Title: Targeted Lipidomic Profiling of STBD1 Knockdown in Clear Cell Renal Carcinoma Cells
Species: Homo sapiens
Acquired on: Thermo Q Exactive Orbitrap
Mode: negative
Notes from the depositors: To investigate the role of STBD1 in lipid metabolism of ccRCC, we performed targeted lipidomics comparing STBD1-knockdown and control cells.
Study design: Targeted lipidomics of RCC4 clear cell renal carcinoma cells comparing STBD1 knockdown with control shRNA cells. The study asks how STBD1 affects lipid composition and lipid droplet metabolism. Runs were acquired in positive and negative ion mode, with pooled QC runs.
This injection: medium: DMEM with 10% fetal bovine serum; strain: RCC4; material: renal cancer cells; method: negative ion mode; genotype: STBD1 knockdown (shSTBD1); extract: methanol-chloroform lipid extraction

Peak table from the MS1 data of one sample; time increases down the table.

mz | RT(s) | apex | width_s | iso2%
445.8318 | 236 | 1.9e4 | 11 | -
427.8590 | 236 | 1.8e4 | 23 | -
338.1978 | 236 | 1.7e4 | 11 | -
662.8254 | 236 | 1.7e4 | 13 | -
244.8976 | 236 | 1.7e4 | 31 | -
433.8746 | 236 | 1.7e4 | 17 | -
444.8917 | 236 | 1.7e4 | 25 | -
495.8462 | 236 | 1.6e4 | 21 | -
390.8742 | 236 | 1.6e4 | 11 | -
498.1391 | 236 | 1.5e4 | 8 | -
534.3569 | 236 | 1.5e4 | 19 | -
628.8728 | 236 | 1.5e4 | 21 | -
424.9107 | 236 | 1.3e4 | 25 | -
289.8857 | 236 | 1.3e4 | 18 | -
636.8266 | 236 | 1.2e4 | 33 | -
395.9088 | 236 | 1.2e4 | 38 | -
649.3899 | 238 | 1.2e5 | 13 | -
221.1544 | 238 | 3.2e4 | 21 | -
386.8624 | 238 | 2.4e4 | 30 | -
526.8501 | 238 | 2.3e4 | 25 | -
472.3473 | 238 | 1.5e4 | 11 | -
610.8295 | 238 | 1.3e4 | 23 | -
501.8622 | 240 | 1.5e4 | 32 | -
400.1473 | 244 | 7.0e4 | 10 | 35
662.4228 | 244 | 3.4e4 | 8 | -
397.1691 | 244 | 1.9e4 | 10 | -
580.3628 | 244 | 1.8e4 | 13 | -
603.8117 | 244 | 1.6e4 | 6 | -
536.8848 | 244 | 1.6e4 | 22 | -
380.1665 | 244 | 1.5e4 | 11 | -
410.1771 | 246 | 1.5e5 | 11 | -
281.2488 | 246 | 4.0e4 | 11 | -
675.4057 | 246 | 3.3e4 | 13 | -
416.1434 | 246 | 3.1e4 | 10 | -
436.8776 | 246 | 3.0e4 | 30 | -
646.4274 | 246 | 3.0e4 | 8 | -
379.1797 | 246 | 2.9e4 | 11 | -
457.2986 | 246 | 2.3e4 | 11 | -
443.8659 | 246 | 2.1e4 | 26 | -
424.2290 | 246 | 2.0e4 | 10 | -
300.9024 | 246 | 1.9e4 | 28 | -
808.5736 | 246 | 1.2e4 | 6 | -
313.2026 | 246 | 1.2e4 | 15 | -
791.5845 | 246 | 1.2e4 | 6 | -
723.5966 | 248 | 6.7e4 | 8 | -
457.2268 | 248 | 5.6e4 | 11 | -
440.2240 | 248 | 4.2e4 | 11 | -
455.3191 | 248 | 2.5e4 | 10 | -
482.1663 | 248 | 1.8e4 | 12 | -
486.2084 | 248 | 1.5e4 | 9 | -
431.2989 | 249 | 2.1e4 | 10 | -
283.1706 | 249 | 1.7e4 | 29 | -
483.2232 | 249 | 1.7e4 | 8 | -
1465.9701 | 249 | 1.4e4 | 40 | -
526.8763 | 249 | 1.3e4 | 25 | -
733.3370 | 251 | 2.5e4 | 11 | 58
457.2063 | 253 | 3.6e4 | 11 | -
743.3657 | 253 | 2.9e4 | 13 | -
502.2039 | 253 | 2.4e4 | 11 | -
697.3610 | 254 | 1.2e4 | 13 | -
427.3003 | 264 | 1.5e4 | 11 | -
370.2790 | 268 | 1.1e5 | 15 | 6
438.2667 | 268 | 1.4e4 | 12 | -
492.3467 | 275 | 4.5e4 | 16 | -
369.1744 | 289 | 1.9e4 | 10 | -
840.4920 | 289 | 1.2e4 | 24 | -
553.4597 | 293 | 1.2e4 | 11 | -
839.4876 | 298 | 2.5e4 | 25 | -
425.3068 | 300 | 3.6e4 | 10 | -
459.3277 | 300 | 1.6e4 | 10 | -
815.4883 | 308 | 2.0e4 | 28 | -
373.2236 | 316 | 1.5e4 | 68 | -
578.1417 | 318 | 1.2e5 | 11 | 53
479.2247 | 318 | 6.4e4 | 8 | 51
588.1707 | 318 | 4.1e4 | 11 | -
765.4719 | 318 | 2.4e4 | 19 | -
628.1241 | 318 | 2.1e4 | 10 | -
489.2532 | 318 | 2.0e4 | 11 | -
638.1522 | 318 | 1.5e4 | 8 | -
526.1704 | 318 | 1.3e4 | 8 | -
315.8338 | 318 | 1.2e4 | 19 | -
559.2173 | 319 | 4.7e4 | 10 | -
568.1133 | 319 | 4.1e4 | 11 | 76
533.2180 | 319 | 1.4e4 | 6 | -
306.9378 | 319 | 1.3e4 | 31 | -
576.1462 | 319 | 1.2e4 | 11 | -
624.4257 | 319 | 1.2e4 | 8 | -
537.9012 | 319 | 1.2e4 | 30 | -
431.2476 | 321 | 1.4e4 | 6 | -
638.8270 | 321 | 1.2e4 | 24 | -
650.4409 | 322 | 2.8e4 | 14 | -
1137.4523 | 322 | 1.6e4 | 14 | -
1158.1296 | 322 | 1.4e4 | 10 | -
933.4909 | 324 | 7.6e4 | 17 | -
1326.7543 | 324 | 4.2e4 | 8 | -
459.3273 | 324 | 4.0e4 | 8 | -
583.3777 | 325 | 6.1e4 | 6 | 38
593.4066 | 325 | 4.8e4 | 8 | -
505.3334 | 325 | 1.6e4 | 6 | -
1001.4776 | 327 | 3.5e4 | 19 | -
1069.4658 | 327 | 2.4e4 | 17 | -
923.4617 | 327 | 1.7e4 | 11 | -
1123.6742 | 330 | 5.0e4 | 6 | -
536.3728 | 330 | 4.2e4 | 10 | -
1465.9709 | 330 | 1.5e4 | 34 | -
474.3626 | 332 | 7.7e4 | 6 | -
677.4211 | 332 | 6.2e4 | 9 | -
636.8268 | 332 | 1.9e4 | 16 | -
326.2210 | 332 | 1.9e4 | 41 | -
435.8943 | 332 | 1.2e4 | 41 | -
473.2830 | 333 | 1.5e5 | 11 | -
791.4876 | 333 | 8.3e4 | 14 | -
265.1481 | 333 | 8.1e4 | 11 | -
399.1845 | 333 | 7.9e4 | 8 | -
418.1588 | 333 | 6.2e4 | 8 | 35
532.8664 | 333 | 4.5e4 | 13 | -
718.8562 | 333 | 4.4e4 | 16 | -
375.8782 | 333 | 4.0e4 | 11 | -
443.8657 | 333 | 3.9e4 | 9 | -
600.8545 | 333 | 3.9e4 | 11 | -
367.2644 | 333 | 3.6e4 | 14 | -
646.8567 | 333 | 3.6e4 | 13 | -
530.8673 | 333 | 3.3e4 | 9 | -
458.8894 | 333 | 3.2e4 | 11 | -
398.8866 | 333 | 3.1e4 | 13 | -
382.1820 | 333 | 3.0e4 | 9 | -
421.2271 | 333 | 2.8e4 | 9 | -
458.8634 | 333 | 2.7e4 | 9 | -
225.8970 | 333 | 2.6e4 | 13 | -
239.1287 | 333 | 2.5e4 | 14 | -
562.3882 | 333 | 2.4e4 | 13 | -
594.8383 | 333 | 2.4e4 | 13 | -
708.8271 | 333 | 2.3e4 | 33 | -
492.8983 | 333 | 2.3e4 | 17 | -
511.8530 | 333 | 2.2e4 | 14 | -
283.1704 | 333 | 2.1e4 | 16 | -
489.2778 | 333 | 2.0e4 | 6 | -
566.9029 | 333 | 2.0e4 | 14 | -
225.1494 | 333 | 1.9e4 | 17 | -
279.8567 | 333 | 1.9e4 | 57 | -
214.1445 | 333 | 1.8e4 | 6 | -
776.8141 | 333 | 1.8e4 | 24 | -
786.8433 | 333 | 1.8e4 | 41 | -
570.8373 | 333 | 1.8e4 | 14 | -
269.1553 | 333 | 1.7e4 | 16 | -
917.5396 | 333 | 1.7e4 | 18 | -
792.8614 | 333 | 1.7e4 | 17 | -
326.9039 | 333 | 1.7e4 | 19 | -
318.8752 | 333 | 1.6e4 | 21 | -
364.8781 | 333 | 1.6e4 | 27 | -
312.8853 | 333 | 1.6e4 | 51 | -
602.8501 | 333 | 1.5e4 | 14 | -
255.1966 | 333 | 1.5e4 | 13 | -
782.8318 | 333 | 1.3e4 | 51 | -
209.0819 | 333 | 1.2e4 | 19 | -
235.9259 | 335 | 1.6e5 | 11 | -
461.1448 | 335 | 1.5e5 | 6 | -
588.8981 | 335 | 1.4e5 | 13 | -
650.4593 | 335 | 1.3e5 | 6 | -
242.9434 | 335 | 1.2e5 | 11 | -
582.8812 | 335 | 1.1e5 | 14 | -
459.1440 | 335 | 1.1e5 | 6 | -
310.9313 | 335 | 1.1e5 | 11 | -
306.9193 | 335 | 1.1e5 | 13 | -
396.8913 | 335 | 1.0e5 | 11 | -
458.1452 | 335 | 9.4e4 | 6 | -
442.8945 | 335 | 9.2e4 | 21 | -
283.2645 | 335 | 8.8e4 | 9 | -
455.1463 | 335 | 8.5e4 | 6 | -
650.8687 | 335 | 8.0e4 | 11 | -
439.8887 | 335 | 7.7e4 | 9 | -
460.1461 | 335 | 7.6e4 | 6 | -
578.8698 | 335 | 6.6e4 | 11 | -
1352.7684 | 335 | 6.5e4 | 9 | -
381.1954 | 335 | 6.4e4 | 9 | -
510.8821 | 335 | 6.1e4 | 19 | -
371.9010 | 335 | 6.1e4 | 9 | -
236.1053 | 335 | 6.0e4 | 13 | -
656.8858 | 335 | 5.9e4 | 11 | -
463.1470 | 335 | 5.3e4 | 6 | -
238.9316 | 335 | 5.3e4 | 14 | -
464.8790 | 335 | 5.2e4 | 11 | -
368.8898 | 335 | 5.0e4 | 11 | -
362.9408 | 335 | 5.0e4 | 13 | -
394.8908 | 335 | 4.9e4 | 11 | -
390.9019 | 335 | 4.7e4 | 13 | -
457.1442 | 335 | 4.7e4 | 6 | -
304.9144 | 335 | 4.6e4 | 9 | -
254.9265 | 335 | 4.5e4 | 18 | -
504.8649 | 335 | 4.4e4 | 17 | -
841.5033 | 335 | 4.4e4 | 17 | -
436.8774 | 335 | 4.4e4 | 13 | -
508.8768 | 335 | 4.2e4 | 11 | -
576.8642 | 335 | 3.9e4 | 13 | -
512.8789 | 335 | 3.8e4 | 11 | -
536.8846 | 335 | 3.8e4 | 8 | -
507.8762 | 335 | 3.6e4 | 11 | -
604.8720 | 335 | 3.5e4 | 11 | -
239.9492 | 335 | 3.3e4 | 13 | -
372.9017 | 335 | 3.2e4 | 9 | -
